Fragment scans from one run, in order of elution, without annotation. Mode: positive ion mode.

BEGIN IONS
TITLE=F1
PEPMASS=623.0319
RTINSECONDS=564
331.955 221
393.971 413
413.979 193
415.974 204
455.988 257
475.996 245
477.988 313
540.004 714
558.016 243
623.031 999
END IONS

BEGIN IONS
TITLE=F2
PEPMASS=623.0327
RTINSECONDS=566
331.954 270
351.960 211
393.971 470
413.975 236
455.987 287
475.994 306
477.990 447
540.004 699
558.017 265
623.032 999
END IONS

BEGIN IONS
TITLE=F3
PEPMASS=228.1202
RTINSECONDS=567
140.038 63
207.606 289
208.109 129
216.612 999
217.113 206
225.617 108
END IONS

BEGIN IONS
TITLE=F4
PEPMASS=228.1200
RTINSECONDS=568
140.039 172
158.048 202
192.090 151
208.109 340
217.114 999
END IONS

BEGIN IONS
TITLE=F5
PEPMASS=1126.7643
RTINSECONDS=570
376.259 999
377.262 238
378.266 25
394.271 33
751.511 249
752.514 112
END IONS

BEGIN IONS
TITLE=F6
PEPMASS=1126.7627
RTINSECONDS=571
376.260 999
377.263 212
378.267 29
394.271 32
751.511 267
752.514 128
753.516 25
END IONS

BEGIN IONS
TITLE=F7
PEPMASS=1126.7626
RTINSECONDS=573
376.260 999
377.263 205
394.271 36
751.512 332
752.514 138
753.516 37
END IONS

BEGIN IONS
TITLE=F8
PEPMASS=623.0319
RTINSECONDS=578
289.944 247
331.953 264
393.971 392
413.977 263
455.986 238
475.993 299
477.991 363
540.006 747
558.016 252
623.033 999
END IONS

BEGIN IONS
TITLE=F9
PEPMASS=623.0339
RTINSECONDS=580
331.953 239
393.970 365
413.976 206
415.971 211
455.988 292
475.998 310
477.990 416
540.006 778
558.017 285
623.032 999
END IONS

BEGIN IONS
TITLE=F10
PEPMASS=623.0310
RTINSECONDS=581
289.944 188
393.970 327
413.974 221
415.973 173
455.988 285
475.995 274
477.989 359
540.006 804
558.016 243
623.033 999
END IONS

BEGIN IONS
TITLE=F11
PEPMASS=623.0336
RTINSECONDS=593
331.954 238
393.970 441
413.979 226
415.973 212
455.986 254
475.993 317
477.990 393
540.008 757
558.016 241
623.033 999
END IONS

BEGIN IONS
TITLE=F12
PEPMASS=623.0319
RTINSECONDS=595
331.954 282
393.971 441
413.976 308
415.971 257
455.986 217
475.992 304
477.989 377
540.006 749
558.016 390
623.032 999
END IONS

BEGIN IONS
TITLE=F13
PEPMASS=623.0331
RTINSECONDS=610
331.951 248
393.970 435
413.975 202
415.972 200
455.987 275
475.992 357
477.989 487
540.005 758
558.018 252
623.032 999
END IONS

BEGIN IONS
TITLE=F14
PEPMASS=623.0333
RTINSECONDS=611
331.953 216
351.958 168
393.969 326
413.980 236
455.986 307
475.995 206
477.992 374
540.006 709
558.019 277
623.031 999
END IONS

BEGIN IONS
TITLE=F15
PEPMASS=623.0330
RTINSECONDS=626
331.955 370
351.960 334
393.971 592
413.976 282
455.987 392
475.994 454
477.990 565
540.008 990
558.017 347
623.032 999
END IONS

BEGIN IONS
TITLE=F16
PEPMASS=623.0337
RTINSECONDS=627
289.943 320
331.955 335
393.970 467
413.977 329
455.989 383
475.993 349
477.989 433
540.006 850
558.017 326
623.031 999
END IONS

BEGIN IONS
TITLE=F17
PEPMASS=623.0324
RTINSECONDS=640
331.954 323
393.970 521
413.976 310
415.974 386
455.987 366
475.994 370
477.990 572
540.006 887
558.016 377
623.031 999
END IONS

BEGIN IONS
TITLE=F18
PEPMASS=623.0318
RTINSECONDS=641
331.953 307
393.970 512
413.977 278
415.972 301
455.987 345
475.993 448
477.990 580
540.008 990
558.017 362
623.031 999
END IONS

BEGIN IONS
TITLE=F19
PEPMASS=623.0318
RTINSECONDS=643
289.943 331
331.954 290
393.970 453
413.978 293
415.973 311
475.994 368
477.992 466
540.007 823
558.016 315
623.033 999
END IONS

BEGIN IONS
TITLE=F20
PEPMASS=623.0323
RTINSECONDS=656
331.954 271
393.971 441
413.976 212
415.973 253
455.987 365
475.992 308
477.989 446
540.005 803
558.015 250
623.032 999
END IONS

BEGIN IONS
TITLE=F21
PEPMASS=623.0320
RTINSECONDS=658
331.954 255
393.970 474
413.977 284
415.970 231
455.988 321
475.993 370
477.991 407
540.007 782
558.017 274
623.031 999
END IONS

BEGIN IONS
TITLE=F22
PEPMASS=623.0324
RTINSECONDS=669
331.954 224
393.970 391
413.978 221
415.974 169
455.988 226
475.996 272
477.991 318
540.005 703
558.018 258
623.030 999
END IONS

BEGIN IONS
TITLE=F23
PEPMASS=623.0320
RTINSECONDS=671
331.954 319
393.970 412
413.977 287
415.974 278
455.989 282
475.992 438
477.989 490
540.006 999
558.016 325
623.032 943
END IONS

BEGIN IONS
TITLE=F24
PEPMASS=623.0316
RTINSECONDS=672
331.955 414
351.960 290
393.971 553
413.976 296
455.988 296
475.996 378
477.991 539
540.005 937
558.017 369
623.031 999
END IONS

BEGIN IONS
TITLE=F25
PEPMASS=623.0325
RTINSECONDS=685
331.954 276
393.971 476
413.976 235
415.972 218
455.986 264
475.995 293
477.988 404
540.005 773
558.018 293
623.031 999
END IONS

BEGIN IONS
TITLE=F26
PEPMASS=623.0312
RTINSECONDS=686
331.953 355
351.961 261
393.970 459
413.977 295
455.988 279
475.994 340
477.988 547
540.007 866
558.015 285
623.030 999
END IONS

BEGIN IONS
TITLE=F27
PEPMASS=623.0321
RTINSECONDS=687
331.954 345
351.964 278
393.971 542
413.978 327
455.987 359
475.995 362
477.991 647
540.007 913
558.019 390
623.033 999
END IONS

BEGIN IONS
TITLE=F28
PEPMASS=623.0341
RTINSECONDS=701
331.954 283
393.971 426
413.978 282
415.973 254
455.990 293
475.994 270
477.990 435
540.006 798
558.018 264
623.031 999
END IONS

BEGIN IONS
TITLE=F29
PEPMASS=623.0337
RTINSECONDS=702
331.954 375
393.971 747
413.979 359
415.974 282
455.986 296
475.994 414
477.989 556
540.006 999
558.017 336
623.032 942
END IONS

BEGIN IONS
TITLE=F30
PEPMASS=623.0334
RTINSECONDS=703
331.953 278
393.972 432
413.977 285
415.972 244
455.988 235
475.994 417
477.989 549
540.007 753
558.016 359
623.033 999
END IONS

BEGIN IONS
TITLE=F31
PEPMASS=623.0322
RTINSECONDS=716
331.953 365
393.971 372
413.977 250
415.973 230
455.986 257
475.995 253
477.990 460
540.005 659
558.017 285
623.030 999
END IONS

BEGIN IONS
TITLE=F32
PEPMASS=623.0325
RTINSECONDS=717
331.954 341
393.971 446
413.977 321
415.972 228
455.985 280
475.993 364
477.991 516
540.006 894
558.017 333
623.034 999
END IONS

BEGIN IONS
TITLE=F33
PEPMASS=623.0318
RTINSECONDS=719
331.954 180
393.971 337
413.976 196
415.970 171
455.989 232
475.992 289
477.990 367
540.006 708
558.016 266
623.032 999
END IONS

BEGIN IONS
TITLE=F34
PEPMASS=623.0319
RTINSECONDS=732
331.954 287
393.971 407
413.978 219
415.974 248
455.988 275
475.995 231
477.988 403
540.005 756
558.021 358
623.031 999
END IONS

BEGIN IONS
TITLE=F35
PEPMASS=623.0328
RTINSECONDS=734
331.954 249
351.959 137
393.971 298
413.977 199
455.988 263
475.994 289
477.988 426
540.006 707
558.020 156
623.031 999
END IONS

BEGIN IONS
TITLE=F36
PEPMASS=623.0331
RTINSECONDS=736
331.952 239
393.968 374
413.979 267
415.971 176
455.989 261
475.995 231
477.989 438
540.007 809
558.018 247
623.031 999
END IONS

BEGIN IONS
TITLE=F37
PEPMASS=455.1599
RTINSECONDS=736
107.085 42
119.086 89
455.160 999
END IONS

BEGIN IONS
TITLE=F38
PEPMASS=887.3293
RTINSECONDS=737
119.086 30
455.159 999
456.162 235
457.157 217
458.159 26
END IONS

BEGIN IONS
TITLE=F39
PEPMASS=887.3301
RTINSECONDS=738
119.085 27
455.159 999
456.163 274
457.157 269
END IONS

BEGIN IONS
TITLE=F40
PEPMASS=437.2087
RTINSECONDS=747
195.013 193
204.017 131
204.981 170
222.991 154
261.044 248
279.055 221
297.065 335
298.133 177
307.138 487
437.208 999
END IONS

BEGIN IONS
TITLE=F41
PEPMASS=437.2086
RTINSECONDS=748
195.013 218
204.981 193
222.992 188
261.044 340
279.054 294
279.107 211
297.065 344
298.133 326
307.138 645
437.208 999
END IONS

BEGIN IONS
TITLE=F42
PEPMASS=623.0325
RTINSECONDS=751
231.004 397
393.970 372
413.977 292
415.972 237
455.988 230
475.994 311
477.991 427
540.007 827
558.017 255
623.031 999
END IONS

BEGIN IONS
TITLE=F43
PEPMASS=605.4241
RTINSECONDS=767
301.141 169
605.423 999
END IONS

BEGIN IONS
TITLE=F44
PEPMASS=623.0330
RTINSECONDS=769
331.953 229
393.970 439
413.978 180
415.973 164
455.987 254
475.991 267
477.991 357
540.007 688
558.018 358
623.032 999
END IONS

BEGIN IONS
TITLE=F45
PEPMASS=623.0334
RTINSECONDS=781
325.236 511
331.953 219
393.970 298
415.971 190
455.988 283
475.994 328
477.991 391
540.005 848
558.017 288
623.031 999
END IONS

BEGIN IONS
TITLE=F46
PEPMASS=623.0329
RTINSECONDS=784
289.945 185
331.955 225
393.970 381
413.977 341
415.973 201
475.995 292
477.991 367
540.007 797
558.016 256
623.031 999
END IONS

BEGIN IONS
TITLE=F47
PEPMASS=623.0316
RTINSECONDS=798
331.954 203
351.959 188
393.971 429
413.975 259
455.986 196
475.995 219
477.990 380
540.005 694
558.017 323
623.032 999
END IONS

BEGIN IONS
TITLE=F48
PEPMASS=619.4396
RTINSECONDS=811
393.971 67
540.005 148
619.438 999
END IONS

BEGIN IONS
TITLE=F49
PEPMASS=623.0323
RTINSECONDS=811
331.955 250
393.969 286
413.980 186
455.988 208
475.995 237
477.988 402
540.008 692
558.015 238
621.445 209
623.030 999
END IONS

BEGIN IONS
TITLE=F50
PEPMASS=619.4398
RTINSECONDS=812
393.970 57
477.991 70
540.007 82
619.438 999
END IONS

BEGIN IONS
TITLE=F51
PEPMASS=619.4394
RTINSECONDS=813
393.973 44
477.993 39
540.005 86
619.439 999
END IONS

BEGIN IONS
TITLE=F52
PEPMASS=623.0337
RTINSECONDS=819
331.955 233
393.972 367
413.978 205
415.974 248
455.989 257
475.990 293
477.989 347
540.006 787
558.016 265
623.031 999
END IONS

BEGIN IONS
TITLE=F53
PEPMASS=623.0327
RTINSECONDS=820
289.945 205
331.954 232
393.970 364
413.979 215
455.987 282
475.994 306
477.988 376
540.006 711
558.017 207
623.031 999
END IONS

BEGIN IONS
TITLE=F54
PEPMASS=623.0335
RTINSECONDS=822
331.954 215
351.959 147
393.971 392
413.975 140
455.988 232
475.995 245
477.989 396
540.007 710
558.015 234
623.032 999
END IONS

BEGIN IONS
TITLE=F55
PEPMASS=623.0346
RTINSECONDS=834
289.945 179
331.955 217
393.973 316
413.977 230
455.989 283
475.995 260
477.989 290
540.006 820
558.017 285
623.032 999
END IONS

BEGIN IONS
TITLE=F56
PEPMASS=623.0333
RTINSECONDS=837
289.944 193
393.969 410
413.976 265
415.975 176
455.985 212
475.994 264
477.990 434
540.006 752
558.015 336
623.031 999
END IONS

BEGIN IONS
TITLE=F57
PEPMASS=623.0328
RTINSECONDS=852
331.953 223
351.959 208
393.969 368
413.977 226
455.985 263
475.994 274
477.990 411
540.006 705
558.016 330
623.033 999
END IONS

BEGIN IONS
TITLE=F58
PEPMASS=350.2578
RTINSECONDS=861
112.028 596
121.032 129
131.001 520
231.142 419
350.257 999
END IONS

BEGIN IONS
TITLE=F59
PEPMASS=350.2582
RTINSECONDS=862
112.028 822
121.034 134
131.001 401
149.012 145
223.050 192
231.142 492
350.258 999
END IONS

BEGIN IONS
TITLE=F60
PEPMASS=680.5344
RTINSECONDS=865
112.028 64
231.143 239
350.258 239
350.760 87
353.266 999
354.269 208
515.395 237
515.896 147
516.397 58
END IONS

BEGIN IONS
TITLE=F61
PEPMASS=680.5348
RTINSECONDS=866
112.027 52
231.143 170
350.258 215
350.759 90
351.259 30
353.266 999
354.270 208
515.396 202
515.898 119
516.400 39
END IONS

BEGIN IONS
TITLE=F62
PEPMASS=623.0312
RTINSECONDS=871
125.991 205
331.953 199
393.971 462
413.975 272
455.987 245
475.994 303
477.989 417
540.006 726
558.016 260
623.031 999
END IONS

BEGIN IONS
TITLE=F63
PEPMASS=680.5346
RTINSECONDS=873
231.143 41
350.258 195
350.760 86
351.262 21
353.266 999
354.270 205
515.395 111
515.897 68
516.399 23
END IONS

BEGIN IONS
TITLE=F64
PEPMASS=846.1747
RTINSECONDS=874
350.258 999
350.760 433
351.261 100
351.762 25
352.258 36
515.395 512
515.897 348
516.398 131
516.901 39
680.531 38
END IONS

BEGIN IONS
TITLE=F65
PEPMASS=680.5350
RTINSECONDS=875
231.143 34
350.258 179
350.760 76
351.262 21
353.266 999
354.270 205
515.396 105
515.898 70
516.399 25
END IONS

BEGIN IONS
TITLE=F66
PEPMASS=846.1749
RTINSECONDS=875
350.258 999
350.760 429
351.261 115
351.761 24
515.395 554
515.897 318
516.399 120
516.901 31
680.532 31
681.036 30
END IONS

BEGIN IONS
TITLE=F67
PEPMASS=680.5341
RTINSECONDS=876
231.143 40
350.258 188
350.760 84
351.261 21
353.266 999
354.269 197
515.395 89
515.897 60
END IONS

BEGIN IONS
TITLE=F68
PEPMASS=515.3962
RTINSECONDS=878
112.028 334
131.001 134
223.049 215
231.144 340
295.194 130
313.206 143
350.257 999
350.759 410
387.243 145
515.396 564
END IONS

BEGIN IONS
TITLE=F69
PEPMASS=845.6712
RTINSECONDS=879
350.258 999
350.760 423
351.261 110
359.264 24
515.396 512
515.898 302
516.399 106
516.900 29
680.533 26
681.036 39
END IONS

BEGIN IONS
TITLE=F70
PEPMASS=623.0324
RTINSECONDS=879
289.943 240
331.956 214
393.970 385
413.978 246
455.986 298
475.993 297
477.991 375
540.006 752
558.019 261
623.033 999
END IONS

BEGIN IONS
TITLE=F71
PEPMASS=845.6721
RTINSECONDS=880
350.258 999
350.759 414
351.259 121
515.396 674
515.897 356
516.401 138
516.900 41
680.532 44
END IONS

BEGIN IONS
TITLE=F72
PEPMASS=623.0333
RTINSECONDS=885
331.956 233
393.970 311
413.976 209
415.973 230
455.987 250
475.995 298
477.990 405
540.006 673
558.017 245
623.031 999
END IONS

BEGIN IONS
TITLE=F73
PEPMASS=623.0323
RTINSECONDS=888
289.942 289
331.954 247
393.971 381
413.977 257
455.987 310
475.992 352
477.991 484
540.007 924
558.019 377
623.030 999
END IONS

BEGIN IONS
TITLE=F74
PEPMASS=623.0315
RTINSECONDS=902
289.943 185
331.954 232
393.970 435
413.977 217
455.987 278
475.992 317
477.988 431
540.006 875
558.013 330
623.032 999
END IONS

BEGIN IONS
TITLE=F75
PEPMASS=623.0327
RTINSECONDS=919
289.944 228
351.957 256
393.968 394
413.979 206
455.990 278
475.991 321
477.989 394
540.004 837
558.015 365
623.032 999
END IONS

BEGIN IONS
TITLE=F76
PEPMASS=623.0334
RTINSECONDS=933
289.943 226
393.973 467
413.979 242
415.972 237
455.986 224
475.993 545
477.990 472
540.006 906
558.018 260
623.031 999
END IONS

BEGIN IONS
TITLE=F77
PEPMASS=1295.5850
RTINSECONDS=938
659.287 999
659.789 22
660.291 339
661.293 64
977.434 133
977.936 141
978.441 81
978.939 35
1295.584 523
END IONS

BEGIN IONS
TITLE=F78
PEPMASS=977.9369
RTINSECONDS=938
659.286 999
660.291 365
661.292 85
677.298 25
974.925 32
975.435 37
975.935 23
977.936 848
END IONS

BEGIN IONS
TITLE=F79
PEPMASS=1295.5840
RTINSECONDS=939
659.287 999
659.788 27
660.291 347
661.295 60
977.435 136
977.935 120
978.439 80
978.939 31
1293.577 27
1295.582 473
END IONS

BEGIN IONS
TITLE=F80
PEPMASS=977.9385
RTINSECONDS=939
659.287 999
660.291 344
661.292 71
974.430 23
974.926 36
975.432 29
977.938 910
END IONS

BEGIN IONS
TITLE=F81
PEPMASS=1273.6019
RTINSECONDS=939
581.243 136
582.247 43
637.306 999
638.308 343
639.312 69
1273.600 557
END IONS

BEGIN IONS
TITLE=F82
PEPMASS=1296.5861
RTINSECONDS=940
659.287 999
659.788 25
660.291 354
661.294 69
977.434 100
977.937 110
978.437 67
978.938 26
1296.586 309
END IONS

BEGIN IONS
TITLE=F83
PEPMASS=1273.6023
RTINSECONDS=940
581.242 152
582.248 41
637.305 999
638.308 340
639.313 64
1273.601 539
END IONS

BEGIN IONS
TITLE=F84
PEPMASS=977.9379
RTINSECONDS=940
659.286 999
660.290 355
661.295 76
974.927 27
975.433 23
977.936 851
END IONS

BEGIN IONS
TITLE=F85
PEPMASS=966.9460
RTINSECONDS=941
581.242 357
582.247 100
637.305 999
638.309 348
639.312 73
659.287 956
660.290 308
661.293 62
966.944 903
END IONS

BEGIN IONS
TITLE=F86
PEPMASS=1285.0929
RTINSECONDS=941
637.305 999
638.310 330
659.288 798
660.290 299
966.444 144
966.946 163
1273.602 481
1274.603 390
1275.610 140
1285.093 263
END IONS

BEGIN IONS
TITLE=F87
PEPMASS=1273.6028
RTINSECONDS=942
581.243 155
582.246 37
637.305 999
638.309 330
639.312 77
1273.600 569
END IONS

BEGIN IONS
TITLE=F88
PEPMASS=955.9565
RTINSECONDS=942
525.179 23
581.242 253
582.247 83
583.250 25
637.304 999
638.308 351
639.308 68
END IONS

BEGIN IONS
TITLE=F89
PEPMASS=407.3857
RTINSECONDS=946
81.018 31
94.027 34
221.176 73
250.177 144
266.172 46
295.262 104
351.323 276
352.327 64
407.385 999
END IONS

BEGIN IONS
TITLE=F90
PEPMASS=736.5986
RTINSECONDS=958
245.159 87
378.288 107
378.790 55
379.290 27
381.298 999
382.301 169
383.303 22
557.445 96
557.944 85
558.446 25
END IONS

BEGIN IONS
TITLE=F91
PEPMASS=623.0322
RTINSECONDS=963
331.957 296
393.968 384
413.978 211
455.988 385
475.991 302
477.990 519
540.006 935
558.014 301
623.029 999
END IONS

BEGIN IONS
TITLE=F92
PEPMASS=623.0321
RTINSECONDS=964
289.941 206
351.960 177
393.972 503
413.976 238
455.987 223
475.992 284
477.991 338
540.007 762
558.016 228
623.031 999
END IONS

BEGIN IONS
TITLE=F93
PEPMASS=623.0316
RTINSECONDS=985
289.942 160
331.956 199
393.970 262
413.976 221
477.987 316
540.005 709
558.016 264
623.030 999
END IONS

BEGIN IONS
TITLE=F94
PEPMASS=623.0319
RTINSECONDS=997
125.991 172
331.955 301
393.969 367
413.977 299
455.987 228
475.992 317
477.991 449
540.009 911
558.015 314
623.031 999
END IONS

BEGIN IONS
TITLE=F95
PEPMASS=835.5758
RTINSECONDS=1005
226.953 48
495.263 37
835.577 999
END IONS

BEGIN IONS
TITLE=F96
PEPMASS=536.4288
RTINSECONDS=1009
277.213 69
291.229 85
319.262 72
324.225 100
347.292 111
416.359 112
419.348 125
489.427 305
490.430 99
536.427 999
END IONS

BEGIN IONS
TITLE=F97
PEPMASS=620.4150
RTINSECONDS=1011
477.989 105
540.009 263
620.408 999
END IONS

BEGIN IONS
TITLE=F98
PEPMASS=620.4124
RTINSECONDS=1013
540.008 136
620.409 999
END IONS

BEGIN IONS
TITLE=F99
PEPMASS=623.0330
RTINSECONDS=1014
393.971 405
413.977 363
455.986 283
475.993 235
540.007 916
558.015 265
620.408 357
620.911 968
621.410 535
623.029 999
END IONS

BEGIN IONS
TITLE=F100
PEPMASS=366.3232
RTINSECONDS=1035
198.135 54
254.197 161
310.261 341
366.323 999
END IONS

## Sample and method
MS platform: impact II
Run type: blank
Method: positive mode, impact II
Title: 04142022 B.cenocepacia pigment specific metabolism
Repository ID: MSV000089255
